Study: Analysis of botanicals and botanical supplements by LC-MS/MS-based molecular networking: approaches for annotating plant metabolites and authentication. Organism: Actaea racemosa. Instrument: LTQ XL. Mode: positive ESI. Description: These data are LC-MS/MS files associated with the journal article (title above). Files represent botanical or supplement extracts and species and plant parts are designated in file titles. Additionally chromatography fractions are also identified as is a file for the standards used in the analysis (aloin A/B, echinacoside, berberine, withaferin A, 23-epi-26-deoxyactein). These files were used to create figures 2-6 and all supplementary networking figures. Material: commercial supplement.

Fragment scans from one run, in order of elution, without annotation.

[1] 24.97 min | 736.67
strong (>30%): 727.56 728.53
medium (5-30%): 706.20

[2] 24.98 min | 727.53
strong (>30%): 569.42 667.46
medium (5-30%): 553.47 570.44 668.47 709.50 727.63
weak (<5%): 535.61 554.59 710.52

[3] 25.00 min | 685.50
strong (>30%): 625.50 643.48
medium (5-30%): 527.34 624.42 667.52
weak (<5%): 569.37 626.52 644.46

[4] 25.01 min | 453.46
strong (>30%): 435.39
medium (5-30%): 257.14 363.29 365.38 381.30 383.48 407.53 417.48 425.45
weak (<5%): 239.18 309.22 337.32 339.27 351.30 377.39 379.41

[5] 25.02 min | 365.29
strong (>30%): 243.04 262.19 307.34
medium (5-30%): 125.93 185.05 202.88 333.32 347.33
weak (<5%): 277.32 346.19

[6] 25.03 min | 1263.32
strong (>30%): 641.64 642.52 643.55 644.64 1229.61 1245.20
medium (5-30%): 535.55 605.68 746.67 934.50 989.62 1041.60 1120.81 1155.39 1157.59 1195.39 1196.61 1202.79 1211.24 1216.54
weak (<5%): 357.13 465.05 547.40 571.03 625.60 626.98 769.49 1114.17

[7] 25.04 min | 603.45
strong (>30%): 381.42 435.38 453.46 471.54 585.47
medium (5-30%): 247.23 363.41 365.37 379.32 395.38 399.42 417.38 531.44 567.46
weak (<5%): 187.08 229.20 239.22 241.28 265.17 331.38 339.25 377.35 397.36 513.39 545.68 549.41 603.43

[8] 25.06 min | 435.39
strong (>30%): 417.46
medium (5-30%): 187.24 239.21 251.19 253.21 267.24 279.29 309.39 311.23 319.30 321.41 325.38 333.40 337.37 347.27 361.40 363.32 365.41 375.42 377.30 379.23 389.36 391.35 399.45 403.33 407.45
weak (<5%): 225.26 291.12 293.38 295.22 307.21 345.41 349.42 351.38 359.39 373.48

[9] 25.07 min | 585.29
strong (>30%): 435.48 453.42
medium (5-30%): 247.20 407.38 417.44 451.51 513.43 549.45 567.37
weak (<5%): 311.35 339.44 363.28 381.32 553.54

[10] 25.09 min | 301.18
strong (>30%): 240.24 245.08
medium (5-30%): 170.90 188.95 268.92 283.29
weak (<5%): 226.19 233.09

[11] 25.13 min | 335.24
strong (>30%): 277.30 303.20 317.29 321.03
medium (5-30%): 179.21 237.25 247.13 253.46 263.33 270.95 273.14 274.02 275.30 279.00 289.23 291.26 292.09 293.40 299.28 302.16 305.26 316.26 320.19 335.39
weak (<5%): 193.29 207.29 220.98 222.12 235.13 243.32 261.13 264.09 265.38 266.19 280.12 313.54

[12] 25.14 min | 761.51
strong (>30%): 703.59 728.51 743.47
medium (5-30%): 701.58 729.61 742.49
weak (<5%): 643.54 727.37 745.58

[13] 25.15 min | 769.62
strong (>30%): 709.55 710.61
medium (5-30%): 535.53 581.53 625.49 649.48 739.52 751.56 769.54
weak (<5%): 493.50 553.49 611.38 650.59 752.56

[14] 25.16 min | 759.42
strong (>30%): 727.48 749.84
medium (5-30%): 741.58 746.59 750.56 751.20
weak (<5%): 698.60 699.67 740.73 745.56 759.63

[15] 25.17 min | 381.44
strong (>30%): 323.23 349.32 363.40
medium (5-30%): 143.00 171.10 209.08 225.16 235.24 237.24 251.10 255.07 261.12 262.20 263.10 265.34 267.09 289.14 291.20 293.27 297.21 305.36 307.27 319.31 321.28 325.23 335.24 337.21 345.40 350.64 364.32 369.49 381.40
weak (<5%): 185.09 211.24 312.61 331.12

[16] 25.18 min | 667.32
strong (>30%): 569.45 607.54
medium (5-30%): 475.42 609.59 637.53 667.59
weak (<5%): 535.47 606.64 608.70

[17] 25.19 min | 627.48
strong (>30%): 528.42 529.38 627.52
medium (5-30%): 417.48 435.44 453.36 475.51 476.51 494.57 509.51 527.39 567.44 569.43 595.05 595.73 596.42 609.41
weak (<5%): 305.22 312.54 335.35 342.34 366.24 407.35 469.35 479.31 487.31 491.31 493.42 495.58 507.33 511.05 536.46 539.29 542.35 599.54 618.85

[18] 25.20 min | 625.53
strong (>30%): 527.33 625.44
medium (5-30%): 475.41 493.52 528.40
weak (<5%): 595.42

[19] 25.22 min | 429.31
strong (>30%): 309.41 361.22 371.20 387.31 396.46 397.32 411.19
medium (5-30%): 165.04 185.92 216.79 279.05 289.49 302.75 310.38 311.37 312.42 317.26 325.31 339.15 341.19 342.94 368.21 369.36 379.45 384.12 385.28 391.36 392.29 393.42 395.30 407.22 410.34 412.10 413.52 419.59 429.45

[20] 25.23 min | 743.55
strong (>30%): 683.48 685.50 725.57
medium (5-30%): 665.45 682.42 684.46 724.89 726.66 733.96 743.58
weak (<5%): 625.52 627.75 667.63 704.68 710.66 727.56

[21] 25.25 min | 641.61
strong (>30%): 491.41 525.35 611.51 623.48 626.40 641.45
medium (5-30%): 375.30 393.33 477.39 492.50 508.85 509.50 510.54 526.37 551.47 552.56 581.64 608.78 612.47 624.73 627.47
weak (<5%): 381.39 473.46 478.37 507.23 553.56 583.40

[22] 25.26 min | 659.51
strong (>30%): 626.45 627.40 640.52 641.61
medium (5-30%): 321.07 348.10 351.27 373.63 375.42 435.50 449.46 455.50 467.53 511.34 527.01 542.44 545.41 553.19 554.09 556.45 567.31 584.65 585.74 590.60 591.34 598.66 599.65 609.50 614.45 615.23 642.52 643.51 644.49 647.48 649.48 659.33

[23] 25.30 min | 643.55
strong (>30%): 527.42 643.54
medium (5-30%): 493.44 494.56 511.44 512.52 528.47 553.50 613.54 625.44 626.56
weak (<5%): 583.49

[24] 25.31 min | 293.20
strong (>30%): 235.11 260.99 275.09 293.05
medium (5-30%): 95.11 123.08 131.16 151.18 166.92 169.27 177.12 179.03 187.19 191.10 195.12 200.26 205.15 208.98 210.06 211.15 213.05 219.03 221.14 221.91 223.13 225.43 233.20 237.24 243.24 246.95 249.00 250.16 251.30 257.14 263.25 266.01

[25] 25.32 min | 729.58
strong (>30%): 625.53 668.40 669.50
medium (5-30%): 417.42 435.53 570.46 571.48 643.64 651.49 683.44 685.58 686.60 710.93 711.58 729.55
weak (<5%): 495.37 569.51 644.57 670.48

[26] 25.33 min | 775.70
strong (>30%): 511.38 643.49 659.50 775.49
medium (5-30%): 493.56 512.40 644.63 660.47 715.48
weak (<5%): 287.13 494.56 527.31 707.42 716.53 757.53 758.53

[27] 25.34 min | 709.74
strong (>30%): 643.54
medium (5-30%): 644.53 649.49 709.53
weak (<5%): 642.52

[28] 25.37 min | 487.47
strong (>30%): 367.35 487.30
medium (5-30%): 368.46 399.03 407.46 429.06 445.30 455.25 469.23 477.82
weak (<5%): 408.48 419.39 427.38 451.31

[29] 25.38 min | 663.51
strong (>30%): 471.32 603.45 643.56
medium (5-30%): 435.36 453.38 457.50 472.44 489.48 531.37 543.57 573.43 585.50 604.53 605.55 623.59 633.43 634.57 644.44 645.42 648.44 663.58
weak (<5%): 465.36 473.45 495.54 517.54 547.54 563.73 607.33 628.48 632.69

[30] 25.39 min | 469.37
strong (>30%): 329.30 451.40
medium (5-30%): 212.22 339.34 381.27 397.46 401.22 409.44 415.37 433.49 436.50 437.48 450.42
weak (<5%): 273.18 283.42 291.09 345.40 349.39 353.38 395.41 418.55 459.51 460.75

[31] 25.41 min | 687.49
strong (>30%): 494.42 570.45 626.50 627.53
medium (5-30%): 435.34 493.37 495.49 512.56 569.46 571.38 625.37 656.55 668.44 669.54 687.46
weak (<5%): 596.10 655.44

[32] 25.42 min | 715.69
strong (>30%): 655.52 685.54
medium (5-30%): 656.50 686.64 697.54
weak (<5%): 683.44 684.42 715.49

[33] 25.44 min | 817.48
strong (>30%): 493.42 685.55 701.43 702.52 757.55
medium (5-30%): 347.14 494.37 607.48 686.62 758.52 799.66 817.56
weak (<5%): 569.40 641.50 756.74

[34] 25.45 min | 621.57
strong (>30%): 471.43 489.35 490.33 591.40 621.50
medium (5-30%): 472.42 531.32 532.35 592.38 593.46
weak (<5%): 459.42 535.40 561.53 563.45

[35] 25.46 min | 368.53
strong (>30%): 368.44
medium (5-30%): 337.29
weak (<5%): 199.28 254.06 267.20 269.24 276.02 281.17 294.23 299.43 309.15 310.19 311.27 327.32 336.40 338.23 350.33 351.29 352.53

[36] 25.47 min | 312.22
strong (>30%): 279.26 280.29 293.15 312.37
medium (5-30%): 143.95 175.08 176.10 181.12 186.43 187.21 187.97 213.90 221.03 227.17 237.12 241.33 243.81 250.36 251.30 253.14 254.24 255.27 265.14 266.31 283.17 294.36
weak (<5%): 151.99 169.23 214.90 223.03 224.19 233.22 269.16 277.23 295.06 300.28

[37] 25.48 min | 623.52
strong (>30%): 565.39
medium (5-30%): 490.38 566.45
weak (<5%): 491.44 547.35

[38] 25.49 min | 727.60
strong (>30%): 667.52
medium (5-30%): 493.44 569.38 611.42 666.55 668.57 685.50 709.53
weak (<5%): 612.43 727.43

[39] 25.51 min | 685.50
strong (>30%): 625.35
medium (5-30%): 493.47 569.38 570.47 667.46 685.61
weak (<5%): 511.39 626.44

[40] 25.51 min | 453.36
strong (>30%): 435.42
medium (5-30%): 257.31 309.28 339.39 351.37 365.28 381.27 383.40 385.20 407.50 416.89 417.51 421.37 425.31 434.35
weak (<5%): 239.12 285.27 293.34 303.34 317.36 319.27 337.23 341.31 363.39 379.43 389.50 391.40 393.31 399.44 409.39
